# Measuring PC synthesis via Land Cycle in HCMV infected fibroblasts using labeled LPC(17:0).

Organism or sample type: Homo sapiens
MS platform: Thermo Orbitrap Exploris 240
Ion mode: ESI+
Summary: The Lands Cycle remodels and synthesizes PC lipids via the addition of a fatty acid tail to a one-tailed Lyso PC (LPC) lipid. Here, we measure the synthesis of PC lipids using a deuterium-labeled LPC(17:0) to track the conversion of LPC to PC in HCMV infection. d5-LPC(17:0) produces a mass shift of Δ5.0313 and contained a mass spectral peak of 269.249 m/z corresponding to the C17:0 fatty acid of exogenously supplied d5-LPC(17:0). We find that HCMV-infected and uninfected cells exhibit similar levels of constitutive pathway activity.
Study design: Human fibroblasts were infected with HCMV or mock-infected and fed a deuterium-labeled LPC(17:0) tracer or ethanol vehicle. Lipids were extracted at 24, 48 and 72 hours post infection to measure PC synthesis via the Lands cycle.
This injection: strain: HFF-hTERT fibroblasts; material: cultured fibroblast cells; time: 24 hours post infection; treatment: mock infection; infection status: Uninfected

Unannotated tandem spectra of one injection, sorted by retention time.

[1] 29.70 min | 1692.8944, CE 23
{152.1350, 773}
{289.5730, 847}
{320.0915, 836}
{334.0659, 953}
{341.2804, 739}
{433.9036, 761}
{628.2490, 751}
{1275.9126, 793}
{1363.7852, 999}
{1426.8142, 901}

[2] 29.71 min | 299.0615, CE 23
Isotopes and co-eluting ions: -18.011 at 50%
{81.0253, 516}
{124.9109, 494}
{201.1036, 556}
{225.1285, 647}
{268.8854, 515}
{299.0617, 999}

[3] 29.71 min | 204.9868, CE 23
{88.9783, 311}
{175.0681, 121}
{204.9868, 999}

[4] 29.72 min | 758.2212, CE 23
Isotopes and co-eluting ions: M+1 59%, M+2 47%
{149.0454, 139}
{221.0848, 227}
{225.0434, 155}
{228.9691, 267}
{239.0954, 246}
{281.0515, 386}
{295.1033, 111}
{299.0614, 999}
{341.0184, 156}
{355.0704, 418}
{359.0293, 359}
{415.0362, 518}
{429.0889, 641}
{503.1080, 553}

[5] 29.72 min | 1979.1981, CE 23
{173.6030, 495}
{202.0893, 999}
{220.7353, 520}
{223.2072, 516}
{228.9718, 583}
{402.2177, 491}
{607.2879, 642}
{645.0479, 545}
{668.7147, 542}
{886.8034, 553}
{1299.0929, 468}
{1698.9309, 535}

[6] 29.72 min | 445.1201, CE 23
{77.9632, 814}
{100.9311, 777}
{147.9731, 765}
{236.2889, 999}
{403.0744, 906}

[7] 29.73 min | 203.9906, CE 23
{75.8804, 133}
{78.0003, 144}
{90.9038, 145}
{138.0472, 153}
{162.0157, 148}
{162.8897, 149}
{202.0896, 292}
{203.9908, 999}

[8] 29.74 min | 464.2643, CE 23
{136.9389, 311}
{228.9722, 999}
{265.9867, 324}
{298.0538, 303}
{330.3241, 504}
{333.3927, 340}
{453.9095, 303}

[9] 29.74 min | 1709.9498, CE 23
{172.1141, 224}
{173.8490, 218}
{213.0957, 228}
{228.9614, 999}
{235.9656, 206}
{271.4980, 227}
{292.7477, 221}
{293.9855, 229}
{386.0025, 210}
{597.0747, 239}
{638.2848, 210}
{707.1453, 238}
{713.3157, 236}
{804.8132, 239}

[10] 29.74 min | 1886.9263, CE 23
{150.4419, 669}
{202.0894, 999}
{222.4491, 628}
{374.6119, 676}
{408.0072, 751}
{436.0153, 690}
{474.1030, 649}
{493.7995, 607}
{772.9257, 678}
{871.3725, 629}
{1379.4741, 737}
{1425.0127, 620}
{1491.8741, 742}
{1710.8424, 754}

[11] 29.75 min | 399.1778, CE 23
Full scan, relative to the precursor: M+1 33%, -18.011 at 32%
{58.9590, 21}
{63.0510, 18}
{121.9322, 20}
{220.1246, 22}
{290.2552, 23}
{399.1775, 999}

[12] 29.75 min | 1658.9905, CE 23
{158.0062, 847}
{377.4033, 946}
{948.5734, 989}
{1224.5405, 976}
{1640.8177, 999}

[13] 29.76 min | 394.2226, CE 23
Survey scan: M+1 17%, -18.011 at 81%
{154.8070, 999}
{156.9258, 911}
{243.1229, 929}
{316.0823, 979}

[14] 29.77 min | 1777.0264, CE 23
{153.1878, 533}
{202.0896, 999}
{265.3293, 501}
{408.9799, 524}
{530.5317, 644}
{610.8005, 486}
{1023.5535, 687}

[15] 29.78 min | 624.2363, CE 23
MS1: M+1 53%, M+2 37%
{185.9460, 852}
{446.9824, 805}
{450.7768, 923}
{469.8183, 875}
{502.9689, 875}
{553.7122, 999}

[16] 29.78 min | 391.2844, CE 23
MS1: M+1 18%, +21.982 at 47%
{55.6938, 751}
{71.1631, 672}
{76.5104, 696}
{84.8353, 735}
{109.3951, 755}
{113.2341, 752}
{115.0711, 745}
{140.7547, 834}
{145.1263, 673}
{228.9689, 999}

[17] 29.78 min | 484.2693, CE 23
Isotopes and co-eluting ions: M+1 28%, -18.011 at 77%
{83.0519, 249}
{149.0190, 219}
{159.0959, 238}
{219.9750, 258}
{228.9660, 999}
{262.8256, 254}
{329.4016, 249}
{389.3067, 237}
{484.2748, 845}

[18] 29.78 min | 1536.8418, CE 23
{197.3709, 798}
{245.4012, 834}
{269.7901, 699}
{281.0200, 886}
{373.9235, 809}
{418.1186, 820}
{849.4662, 839}
{927.4738, 999}

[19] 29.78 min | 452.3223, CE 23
{66.9175, 580}
{157.9563, 672}
{182.1011, 634}
{197.7795, 602}
{202.0896, 999}
{278.7801, 565}
{290.7586, 534}
{382.8958, 658}
{409.3766, 618}

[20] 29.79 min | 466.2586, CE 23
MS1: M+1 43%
{51.5397, 436}
{51.7154, 425}
{69.4035, 397}
{142.8739, 361}
{177.5585, 363}
{228.9646, 999}
{261.5349, 414}
{395.2203, 396}
{444.6291, 430}

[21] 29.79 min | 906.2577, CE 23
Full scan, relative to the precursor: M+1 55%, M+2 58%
{110.8763, 323}
{142.9035, 332}
{180.1488, 326}
{196.8835, 426}
{205.8728, 353}
{221.0845, 724}
{281.0512, 372}
{355.0694, 999}
{429.0885, 683}
{453.3926, 376}
{714.4546, 387}
{848.0989, 365}
{850.7576, 472}

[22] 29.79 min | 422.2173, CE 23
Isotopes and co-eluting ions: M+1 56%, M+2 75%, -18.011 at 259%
{74.6070, 680}
{81.3353, 999}
{99.4609, 772}
{115.0275, 806}
{269.8301, 972}
{342.1803, 829}

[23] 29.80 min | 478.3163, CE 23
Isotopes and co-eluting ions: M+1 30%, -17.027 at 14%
{76.7651, 138}
{158.2753, 171}
{202.0777, 999}
{244.0791, 168}
{282.4539, 165}

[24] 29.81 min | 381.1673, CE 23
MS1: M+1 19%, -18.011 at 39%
{202.0779, 448}
{223.9178, 63}
{228.9707, 67}
{247.2726, 58}
{381.1672, 999}

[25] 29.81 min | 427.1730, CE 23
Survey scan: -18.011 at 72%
{67.9819, 194}
{125.9756, 157}
{202.0775, 999}
{209.8268, 144}
{228.9694, 189}
{427.1735, 969}

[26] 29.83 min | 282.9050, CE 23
{73.9676, 170}
{118.0207, 173}
{172.9152, 177}
{202.0781, 999}
{203.0814, 200}
{228.9664, 768}

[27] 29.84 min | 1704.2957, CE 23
{154.2384, 154}
{202.0776, 999}
{218.5847, 171}
{228.9596, 237}
{309.6843, 164}
{524.9506, 183}
{795.7276, 197}
{1135.3577, 184}
{1355.9719, 186}

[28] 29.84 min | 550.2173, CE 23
{59.8933, 139}
{89.0246, 150}
{191.9341, 152}
{202.0778, 999}
{203.0823, 182}

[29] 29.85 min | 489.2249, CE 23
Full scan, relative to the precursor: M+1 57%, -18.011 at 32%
{75.0236, 50}
{339.3818, 58}
{438.8048, 55}
{489.2243, 999}

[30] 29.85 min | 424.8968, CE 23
{88.9979, 745}
{155.1009, 732}
{206.8810, 999}
{342.8371, 801}
{378.2263, 858}
{406.0850, 726}

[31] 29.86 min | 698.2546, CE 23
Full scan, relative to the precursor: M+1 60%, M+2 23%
{94.8593, 776}
{135.0354, 779}
{229.9787, 786}
{231.2122, 751}
{239.0938, 873}
{247.2514, 784}
{435.6509, 752}
{489.4349, 999}
{539.2472, 847}

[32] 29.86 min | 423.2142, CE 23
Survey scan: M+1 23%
{166.9899, 55}
{191.2371, 67}
{220.0095, 58}
{220.8424, 54}
{227.0872, 60}
{228.9673, 64}
{261.7894, 57}
{269.0036, 59}
{314.1165, 65}
{347.6971, 70}
{423.2140, 999}

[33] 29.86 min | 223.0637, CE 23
{51.9441, 145}
{73.9225, 150}
{223.0629, 999}

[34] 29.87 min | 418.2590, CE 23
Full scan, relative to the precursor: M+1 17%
{50.0536, 987}
{56.7808, 999}
{70.4857, 912}
{76.6329, 897}
{84.0244, 817}
{144.8076, 788}
{195.3776, 937}
{214.5108, 914}
{230.8329, 850}

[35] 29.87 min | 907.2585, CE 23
{107.9672, 968}
{158.8491, 660}
{258.9044, 778}
{286.0224, 727}
{355.0699, 721}
{356.0732, 999}
{428.8234, 815}
{430.0263, 782}
{430.3981, 663}
{456.0532, 696}
{600.0890, 709}
{736.7565, 650}

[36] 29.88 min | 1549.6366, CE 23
{178.5944, 590}
{180.4401, 542}
{195.3401, 537}
{202.0895, 999}
{220.1329, 562}
{251.0692, 527}
{275.4515, 510}
{354.9572, 588}
{433.3727, 565}
{725.0701, 514}
{838.2959, 506}
{949.7732, 526}
{1539.0332, 559}
{1544.3306, 620}

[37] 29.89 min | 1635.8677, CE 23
{152.4706, 297}
{198.6672, 291}
{227.3751, 370}
{228.9715, 999}
{251.3623, 310}
{348.6465, 294}
{437.8734, 314}
{489.0184, 308}
{793.0497, 313}
{873.8510, 336}
{1203.3008, 384}
{1292.9624, 362}
{1470.3656, 333}
{1591.7078, 403}

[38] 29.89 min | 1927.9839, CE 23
{173.7900, 391}
{202.0893, 626}
{228.9604, 999}
{307.1923, 391}
{332.1915, 380}
{426.0996, 408}
{535.1929, 367}
{682.1819, 432}
{1439.4237, 369}

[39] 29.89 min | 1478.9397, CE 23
{202.0893, 469}
{228.9615, 999}
{228.9767, 525}
{624.3727, 293}

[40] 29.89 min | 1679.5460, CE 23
{200.8291, 288}
{211.9846, 280}
{228.9664, 999}
{236.6612, 318}
{252.6016, 272}
{268.4410, 276}
{340.9941, 292}
{440.5443, 298}
{659.1898, 287}
{806.1464, 332}
{1086.6696, 260}
{1087.3375, 340}
{1191.7905, 290}
{1368.8358, 355}

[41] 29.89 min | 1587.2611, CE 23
{169.7726, 856}
{174.8205, 852}
{194.9982, 765}
{214.1665, 789}
{330.4624, 790}
{432.3389, 873}
{472.3954, 824}
{811.9482, 848}
{840.6730, 889}
{1209.6731, 999}
{1541.1034, 923}

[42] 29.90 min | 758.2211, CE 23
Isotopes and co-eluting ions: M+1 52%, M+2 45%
{149.0451, 153}
{167.0555, 110}
{221.0846, 178}
{239.0950, 204}
{281.0508, 326}
{295.1035, 89}
{299.0615, 999}
{341.0180, 218}
{355.0697, 367}
{359.0280, 420}
{415.0370, 535}
{429.0883, 745}
{503.1072, 733}
{758.2173, 87}

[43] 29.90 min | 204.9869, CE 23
{69.0634, 142}
{88.9782, 287}
{152.1084, 164}
{153.8306, 126}
{183.1705, 109}
{204.9868, 999}

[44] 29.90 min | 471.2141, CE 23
{51.9184, 158}
{59.8969, 172}
{114.8805, 176}
{130.8470, 159}
{143.0338, 153}
{228.9659, 719}
{255.1466, 167}
{319.9568, 149}
{454.9886, 193}
{471.2140, 999}

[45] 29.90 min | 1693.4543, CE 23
{151.8421, 225}
{173.7613, 190}
{192.7390, 213}
{228.9699, 999}
{424.5432, 236}
{814.4980, 231}
{885.1596, 288}
{913.0721, 229}

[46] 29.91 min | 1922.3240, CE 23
{167.7984, 959}
{261.9630, 999}
{462.1174, 912}
{981.0663, 949}

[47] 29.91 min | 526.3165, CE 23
{65.3495, 914}
{67.4230, 959}
{67.4436, 972}
{70.1375, 908}
{70.2640, 897}
{72.3348, 968}
{72.4906, 998}
{72.6976, 985}
{84.3781, 965}
{91.4656, 870}
{101.7889, 921}
{124.2514, 999}
{171.4061, 865}
{214.3869, 970}

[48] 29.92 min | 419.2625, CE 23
{56.6105, 814}
{78.3516, 899}
{124.3055, 761}
{140.9084, 728}
{179.5434, 817}
{186.5380, 934}
{227.0523, 802}
{292.6756, 815}
{349.9448, 999}

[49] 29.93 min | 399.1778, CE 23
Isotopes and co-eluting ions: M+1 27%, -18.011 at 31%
{70.9937, 23}
{85.8642, 26}
{92.9538, 22}
{228.9633, 39}
{399.1776, 999}

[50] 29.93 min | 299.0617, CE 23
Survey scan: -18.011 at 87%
{54.9867, 401}
{64.9102, 435}
{107.9439, 505}
{202.0894, 999}
{225.1282, 609}

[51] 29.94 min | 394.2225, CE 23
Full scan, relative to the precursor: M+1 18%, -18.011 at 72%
{125.0250, 827}
{183.9544, 795}
{208.0650, 999}
{384.2961, 870}

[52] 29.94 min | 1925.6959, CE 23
{157.4105, 307}
{162.7126, 337}
{209.1169, 378}
{210.4762, 326}
{228.9719, 999}
{249.2799, 347}
{284.6216, 329}
{362.0297, 338}
{472.9850, 359}
{540.7394, 375}
{562.2834, 300}
{991.0378, 438}
{1628.5975, 363}
{1681.4998, 409}

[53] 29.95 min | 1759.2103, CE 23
{151.4423, 617}
{160.2767, 679}
{173.9797, 604}
{202.0893, 999}
{292.3419, 558}
{293.5583, 575}
{313.6144, 603}
{455.3915, 701}
{573.7314, 616}
{835.0021, 686}
{1328.1014, 702}
{1375.2922, 683}

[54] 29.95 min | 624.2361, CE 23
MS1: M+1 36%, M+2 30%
{196.9718, 806}
{228.9632, 999}
{364.8995, 897}
{584.8856, 762}

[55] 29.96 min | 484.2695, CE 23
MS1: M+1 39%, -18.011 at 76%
{151.0229, 317}
{159.1166, 302}
{161.9811, 303}
{193.8708, 319}
{202.0895, 649}
{220.1153, 297}
{228.9652, 473}
{316.1043, 305}
{384.6715, 302}
{392.1216, 313}
{401.0137, 299}
{447.4825, 300}
{484.2747, 999}

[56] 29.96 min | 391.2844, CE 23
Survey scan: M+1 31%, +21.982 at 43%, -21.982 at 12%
{66.0164, 526}
{72.9260, 525}
{88.9783, 635}
{228.9670, 999}

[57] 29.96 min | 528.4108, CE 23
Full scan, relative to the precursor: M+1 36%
{68.0728, 480}
{100.0138, 426}
{108.9384, 494}
{144.0699, 516}
{202.0894, 999}

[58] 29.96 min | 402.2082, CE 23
{55.6960, 832}
{59.4496, 796}
{59.7557, 840}
{76.7778, 999}
{106.7115, 805}
{187.5768, 888}
{204.5386, 817}
{291.9094, 933}

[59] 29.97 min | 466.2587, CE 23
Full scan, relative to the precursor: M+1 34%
{65.8990, 796}
{74.8733, 761}
{272.0518, 952}
{389.8570, 999}

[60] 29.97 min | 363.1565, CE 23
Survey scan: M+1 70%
{88.9781, 155}
{90.0977, 134}
{151.1737, 168}
{166.0124, 165}
{185.0086, 164}
{303.7670, 143}
{363.1568, 999}

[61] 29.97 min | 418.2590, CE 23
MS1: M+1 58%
{56.3986, 756}
{56.6128, 690}
{62.2457, 834}
{68.1350, 730}
{88.9781, 999}
{92.3689, 821}
{100.2580, 734}
{115.8503, 718}
{160.5758, 818}
{179.5915, 756}
{310.2638, 737}

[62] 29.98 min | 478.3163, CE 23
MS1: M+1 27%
{67.9739, 804}
{118.9760, 854}
{179.9383, 762}
{265.1427, 860}
{295.1808, 860}
{335.0504, 994}
{359.7788, 809}
{442.4610, 880}
{445.9630, 999}

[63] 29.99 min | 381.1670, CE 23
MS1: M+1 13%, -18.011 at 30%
{82.0145, 50}
{82.1173, 56}
{113.9069, 49}
{176.9489, 59}
{381.1670, 999}

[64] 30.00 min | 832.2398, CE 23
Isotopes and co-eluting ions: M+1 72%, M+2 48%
{88.9781, 118}
{221.0848, 222}
{239.0948, 115}
{281.0502, 104}
{299.0620, 193}
{315.9122, 88}
{355.0699, 999}
{359.0282, 114}
{408.2693, 104}
{415.0366, 105}
{429.0889, 208}
{429.6905, 87}
{551.4984, 101}
{728.7960, 111}

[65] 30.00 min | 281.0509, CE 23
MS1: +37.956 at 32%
{59.0717, 352}
{67.9404, 320}
{109.0644, 357}
{114.9689, 328}
{116.1574, 318}
{273.0624, 304}
{281.0517, 999}
